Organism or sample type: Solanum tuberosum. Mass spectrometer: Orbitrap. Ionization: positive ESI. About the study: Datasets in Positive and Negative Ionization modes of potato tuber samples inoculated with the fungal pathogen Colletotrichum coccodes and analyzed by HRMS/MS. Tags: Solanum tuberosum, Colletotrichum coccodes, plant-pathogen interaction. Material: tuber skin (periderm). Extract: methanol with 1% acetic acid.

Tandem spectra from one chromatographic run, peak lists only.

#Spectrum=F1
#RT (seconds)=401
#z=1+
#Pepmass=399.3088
MZ 55.0453 INT 6
MZ 56.0290 INT 7
MZ 399.3070 INT 100

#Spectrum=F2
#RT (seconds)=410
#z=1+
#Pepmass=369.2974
MZ 105.0521 INT 6
MZ 157.8598 INT 6
MZ 220.8788 INT 6
MZ 324.1737 INT 6
MZ 355.4349 INT 7
MZ 369.2984 INT 100

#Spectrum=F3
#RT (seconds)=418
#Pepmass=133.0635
MZ 65.0268 INT 10
MZ 88.0222 INT 11
MZ 89.0025 INT 71
MZ 90.0012 INT 23
MZ 92.0374 INT 9
MZ 98.0077 INT 100
MZ 99.0063 INT 27
MZ 101.0113 INT 5
MZ 106.0530 INT 6
MZ 107.0129 INT 15
MZ 109.9490 INT 6
MZ 117.9597 INT 24
MZ 118.9679 INT 9
MZ 133.0635 INT 76

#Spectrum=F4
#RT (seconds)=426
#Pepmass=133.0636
MZ 65.0269 INT 11
MZ 88.0222 INT 6
MZ 89.0025 INT 32
MZ 90.0012 INT 8
MZ 92.0374 INT 9
MZ 93.0451 INT 5
MZ 98.0077 INT 45
MZ 99.0064 INT 12
MZ 105.0451 INT 4
MZ 106.0529 INT 6
MZ 107.0129 INT 5
MZ 109.9490 INT 9
MZ 117.9596 INT 8
MZ 133.0635 INT 100

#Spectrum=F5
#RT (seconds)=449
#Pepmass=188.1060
MZ 62.9299 INT 5
MZ 65.0269 INT 11
MZ 106.0531 INT 48
MZ 107.0609 INT 17
MZ 120.0562 INT 6
MZ 121.9664 INT 20
MZ 123.9647 INT 20
MZ 123.9820 INT 35
MZ 146.9984 INT 14
MZ 147.0667 INT 28
MZ 147.0794 INT 29
MZ 161.0825 INT 8
MZ 165.0086 INT 100
MZ 165.0774 INT 6

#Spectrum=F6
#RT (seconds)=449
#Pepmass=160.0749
MZ 59.0612 INT 3
MZ 92.0375 INT 12
MZ 93.0456 INT 16
MZ 118.0404 INT 5
MZ 119.0486 INT 20
MZ 120.0561 INT 100
MZ 125.0601 INT 4
MZ 133.0641 INT 14
MZ 136.9778 INT 4
MZ 137.0581 INT 5
MZ 138.0665 INT 65
MZ 142.0861 INT 9
MZ 145.0514 INT 7
MZ 160.0747 INT 65

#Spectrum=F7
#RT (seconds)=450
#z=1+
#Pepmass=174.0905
MZ 52.0191 INT 2
MZ 65.0269 INT 10
MZ 92.0376 INT 68
MZ 106.0531 INT 13
MZ 107.0483 INT 3
MZ 111.0557 INT 3
MZ 132.0562 INT 4
MZ 132.0811 INT 2
MZ 133.0638 INT 52
MZ 147.0794 INT 11
MZ 174.0903 INT 100

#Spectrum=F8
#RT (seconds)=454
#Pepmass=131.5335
MZ 62.9299 INT 10
MZ 85.0765 INT 6
MZ 86.0969 INT 4
MZ 88.0047 INT 77
MZ 91.0296 INT 8
MZ 97.0099 INT 100
MZ 106.0151 INT 12
MZ 107.9506 INT 3
MZ 111.0205 INT 3
MZ 115.9642 INT 26
MZ 116.9723 INT 9
MZ 121.9663 INT 8

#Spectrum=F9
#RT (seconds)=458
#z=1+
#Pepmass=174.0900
MZ 65.0269 INT 10
MZ 68.0376 INT 2
MZ 92.0375 INT 64
MZ 106.0531 INT 9
MZ 107.0480 INT 2
MZ 111.0557 INT 3
MZ 132.0556 INT 3
MZ 133.0635 INT 46
MZ 147.0789 INT 10
MZ 165.0082 INT 2
MZ 174.0900 INT 100

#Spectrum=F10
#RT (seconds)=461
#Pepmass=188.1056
MZ 62.9299 INT 6
MZ 65.0268 INT 11
MZ 106.0530 INT 54
MZ 107.0607 INT 15
MZ 121.9663 INT 22
MZ 123.9644 INT 18
MZ 123.9819 INT 33
MZ 146.9975 INT 14
MZ 147.0665 INT 24
MZ 147.0791 INT 32
MZ 161.0825 INT 5
MZ 165.0083 INT 100
MZ 165.0770 INT 5
MZ 175.0040 INT 6

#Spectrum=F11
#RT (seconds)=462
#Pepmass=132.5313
MZ 65.0269 INT 28
MZ 89.0025 INT 69
MZ 91.0296 INT 26
MZ 92.0375 INT 37
MZ 93.0452 INT 18
MZ 97.0098 INT 9
MZ 98.0077 INT 100
MZ 105.0452 INT 13
MZ 106.0529 INT 18
MZ 107.0130 INT 13
MZ 107.0482 INT 12
MZ 109.9490 INT 12
MZ 117.9597 INT 24
MZ 118.9676 INT 9

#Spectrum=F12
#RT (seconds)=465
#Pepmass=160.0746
MZ 66.0347 INT 4
MZ 92.0375 INT 11
MZ 93.0452 INT 19
MZ 118.0401 INT 4
MZ 119.0485 INT 23
MZ 119.0610 INT 6
MZ 120.0560 INT 100
MZ 133.0638 INT 22
MZ 137.0583 INT 6
MZ 138.0663 INT 86
MZ 142.0864 INT 6
MZ 145.0513 INT 5
MZ 160.0747 INT 76

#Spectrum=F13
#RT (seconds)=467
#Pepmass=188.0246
MZ 62.9299 INT 5
MZ 65.0270 INT 11
MZ 106.0530 INT 50
MZ 107.0610 INT 15
MZ 120.0558 INT 6
MZ 121.9666 INT 18
MZ 123.9646 INT 18
MZ 123.9820 INT 27
MZ 146.9980 INT 15
MZ 147.0666 INT 20
MZ 147.0792 INT 28
MZ 161.0827 INT 5
MZ 165.0085 INT 100
MZ 175.0036 INT 4

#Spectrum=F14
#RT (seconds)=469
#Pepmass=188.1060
MZ 65.0269 INT 15
MZ 106.0531 INT 75
MZ 107.0609 INT 24
MZ 120.0561 INT 6
MZ 121.9665 INT 22
MZ 122.0712 INT 6
MZ 123.9647 INT 18
MZ 123.9821 INT 31
MZ 146.9979 INT 17
MZ 147.0667 INT 34
MZ 147.0793 INT 52
MZ 161.0827 INT 8
MZ 165.0085 INT 100
MZ 165.0771 INT 6

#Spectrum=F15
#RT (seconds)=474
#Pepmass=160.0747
MZ 66.0347 INT 5
MZ 67.0382 INT 4
MZ 92.0376 INT 10
MZ 93.0452 INT 16
MZ 119.0484 INT 16
MZ 119.0609 INT 6
MZ 120.0561 INT 100
MZ 132.0558 INT 3
MZ 133.0645 INT 19
MZ 133.0735 INT 4
MZ 137.0584 INT 3
MZ 138.0665 INT 64
MZ 142.0863 INT 7
MZ 160.0748 INT 51

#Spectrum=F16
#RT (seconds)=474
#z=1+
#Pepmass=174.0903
MZ 65.0268 INT 12
MZ 92.0374 INT 75
MZ 106.0528 INT 13
MZ 111.0558 INT 4
MZ 132.0552 INT 3
MZ 133.0634 INT 53
MZ 147.0791 INT 10
MZ 174.0898 INT 100

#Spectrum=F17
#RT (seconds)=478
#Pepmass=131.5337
MZ 62.9300 INT 9
MZ 78.9993 INT 3
MZ 85.0767 INT 5
MZ 86.0971 INT 4
MZ 88.0048 INT 81
MZ 91.0297 INT 53
MZ 97.0100 INT 100
MZ 106.0152 INT 14
MZ 115.9643 INT 25
MZ 116.9722 INT 9
MZ 121.9664 INT 6

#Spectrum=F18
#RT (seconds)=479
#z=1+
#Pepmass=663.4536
MZ 57.0708 INT 25
MZ 113.0313 INT 3
MZ 251.0457 INT 9
MZ 327.0779 INT 60
MZ 383.1407 INT 54
MZ 439.2027 INT 60
MZ 495.2658 INT 100
MZ 551.3293 INT 39
MZ 607.3896 INT 48
MZ 645.5845 INT 4
MZ 663.4576 INT 55

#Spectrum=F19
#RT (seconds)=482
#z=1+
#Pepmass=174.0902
MZ 65.0269 INT 11
MZ 92.0375 INT 73
MZ 106.0530 INT 12
MZ 107.0483 INT 3
MZ 132.0557 INT 4
MZ 133.0636 INT 61
MZ 147.0791 INT 10
MZ 174.0901 INT 100

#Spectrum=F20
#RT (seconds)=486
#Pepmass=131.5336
MZ 62.9299 INT 8
MZ 85.0767 INT 4
MZ 86.0968 INT 3
MZ 88.0048 INT 80
MZ 91.0296 INT 70
MZ 97.0100 INT 100
MZ 106.0151 INT 11
MZ 107.9508 INT 3
MZ 115.9643 INT 24
MZ 116.9721 INT 9
MZ 121.9664 INT 7

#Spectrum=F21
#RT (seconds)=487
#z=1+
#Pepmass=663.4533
MZ 57.0707 INT 27
MZ 327.0780 INT 52
MZ 383.1400 INT 38
MZ 439.2024 INT 55
MZ 495.2661 INT 100
MZ 495.3386 INT 6
MZ 551.3262 INT 26
MZ 607.3909 INT 55
MZ 663.4569 INT 82

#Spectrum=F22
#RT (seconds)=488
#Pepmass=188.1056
MZ 65.0267 INT 15
MZ 106.0528 INT 77
MZ 107.0607 INT 25
MZ 120.0560 INT 8
MZ 121.9663 INT 22
MZ 122.0714 INT 7
MZ 123.9644 INT 17
MZ 123.9818 INT 35
MZ 146.9976 INT 15
MZ 147.0664 INT 39
MZ 147.0790 INT 55
MZ 161.0820 INT 10
MZ 165.0082 INT 100
MZ 188.1060 INT 8

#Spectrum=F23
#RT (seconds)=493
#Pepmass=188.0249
MZ 65.0270 INT 22
MZ 106.0417 INT 10
MZ 106.0532 INT 68
MZ 107.0610 INT 25
MZ 120.0561 INT 9
MZ 121.9667 INT 19
MZ 123.9651 INT 14
MZ 123.9823 INT 26
MZ 146.9979 INT 13
MZ 147.0668 INT 35
MZ 147.0794 INT 43
MZ 161.0819 INT 10
MZ 165.0087 INT 100
MZ 165.0774 INT 8

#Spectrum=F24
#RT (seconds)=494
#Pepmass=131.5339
MZ 62.9301 INT 6
MZ 78.9995 INT 3
MZ 85.0769 INT 6
MZ 86.0973 INT 4
MZ 88.0051 INT 72
MZ 91.0299 INT 90
MZ 97.0103 INT 100
MZ 106.0155 INT 10
MZ 115.9647 INT 23
MZ 116.9726 INT 9
MZ 121.9667 INT 8

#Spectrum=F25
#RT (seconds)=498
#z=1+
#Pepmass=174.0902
MZ 65.0269 INT 8
MZ 92.0375 INT 54
MZ 106.0530 INT 8
MZ 111.0555 INT 2
MZ 132.0556 INT 2
MZ 133.0637 INT 46
MZ 147.0793 INT 8
MZ 174.0901 INT 100

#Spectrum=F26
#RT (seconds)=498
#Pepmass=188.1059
MZ 65.0269 INT 12
MZ 106.0530 INT 63
MZ 107.0609 INT 17
MZ 120.0560 INT 6
MZ 121.9665 INT 21
MZ 122.0716 INT 5
MZ 123.9646 INT 13
MZ 123.9820 INT 31
MZ 146.9981 INT 14
MZ 147.0667 INT 25
MZ 147.0793 INT 39
MZ 161.0817 INT 6
MZ 165.0085 INT 100
MZ 188.1063 INT 6

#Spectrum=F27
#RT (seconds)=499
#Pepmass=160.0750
MZ 92.0377 INT 9
MZ 93.0457 INT 15
MZ 118.0410 INT 5
MZ 119.0485 INT 14
MZ 119.0608 INT 5
MZ 120.0562 INT 100
MZ 132.0561 INT 4
MZ 133.0640 INT 16
MZ 133.0756 INT 3
MZ 137.0585 INT 5
MZ 138.0667 INT 63
MZ 142.0862 INT 5
MZ 145.0510 INT 6
MZ 160.0750 INT 56

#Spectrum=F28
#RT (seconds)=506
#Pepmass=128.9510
MZ 85.0075 INT 19
MZ 86.0070 INT 100
MZ 94.0126 INT 4
MZ 95.0121 INT 22
MZ 105.9554 INT 3
MZ 111.9686 INT 26
MZ 112.0998 INT 25
MZ 123.9657 INT 5

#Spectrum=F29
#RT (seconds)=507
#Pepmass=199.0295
MZ 74.0971 INT 6
MZ 97.0081 INT 20
MZ 106.9922 INT 24
MZ 125.0026 INT 100
MZ 158.0028 INT 23
MZ 176.0134 INT 34

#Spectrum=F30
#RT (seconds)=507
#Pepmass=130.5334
MZ 77.9993 INT 4
MZ 87.0046 INT 100
MZ 96.0098 INT 15
MZ 113.9639 INT 26
MZ 125.9610 INT 4

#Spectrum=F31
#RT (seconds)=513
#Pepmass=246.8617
MZ 58.9518 INT 5
MZ 76.9399 INT 5
MZ 145.0058 INT 5
MZ 180.8880 INT 5
MZ 188.0502 INT 6
MZ 190.0638 INT 11
MZ 198.9001 INT 6
MZ 208.8828 INT 10
MZ 219.0901 INT 100
MZ 223.9189 INT 5
MZ 226.8931 INT 46

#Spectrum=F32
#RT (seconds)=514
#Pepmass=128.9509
MZ 69.9347 INT 10
MZ 70.9426 INT 5
MZ 77.0016 INT 4
MZ 83.0499 INT 4
MZ 86.0070 INT 100
MZ 87.0559 INT 4
MZ 87.9451 INT 4
MZ 88.9530 INT 3
MZ 95.0122 INT 22
MZ 101.0602 INT 3
MZ 105.9555 INT 7
MZ 111.9687 INT 23
MZ 112.0997 INT 6
MZ 123.9657 INT 21

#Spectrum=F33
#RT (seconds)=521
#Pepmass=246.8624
MZ 84.9603 INT 11
MZ 88.0972 INT 8
MZ 190.0641 INT 8
MZ 208.8844 INT 19
MZ 219.0909 INT 100
MZ 226.8936 INT 70
